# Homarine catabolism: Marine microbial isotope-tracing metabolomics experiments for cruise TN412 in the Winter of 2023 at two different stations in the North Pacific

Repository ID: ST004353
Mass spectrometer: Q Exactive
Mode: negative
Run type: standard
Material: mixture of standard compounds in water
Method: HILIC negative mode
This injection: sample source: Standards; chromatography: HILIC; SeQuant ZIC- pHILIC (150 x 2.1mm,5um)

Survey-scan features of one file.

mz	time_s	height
99.008	797	1.6e6
178.993	797	2.1e5
61.995	798	7.2e6
61.115	798	2.9e5
61.987	799	1.7e6
214.080	801	2.3e5
61.001	802	3.4e5
61.987	803	1.7e6
80.964	804	6.8e5
94.992	805	2.3e5
101.023	809	2.3e6
145.013	809	3.8e6
61.987	809	1.3e6
166.995	809	3.3e5
61.017	811	2.5e5
61.001	814	3.2e5
61.987	820	1.5e6
291.109	821	1.0e6
135.944	821	4.7e5
106.040	822	5.6e5
94.992	824	2.7e5
61.001	828	3.0e5
91.021	831	2.0e5
305.088	832	1.8e6
133.013	835	1.3e7
115.003	835	1.5e6
259.023	835	9.8e5
71.013	836	3.0e5
94.992	840	3.1e5
61.987	845	1.4e6
61.017	846	2.4e5
61.987	850	1.6e6
61.996	851	5.0e5
214.081	851	2.3e5
289.116	858	1.3e6
311.098	859	3.4e5
333.079	859	2.2e5
94.992	860	3.4e5
106.040	862	2.5e5
61.987	864	1.6e6
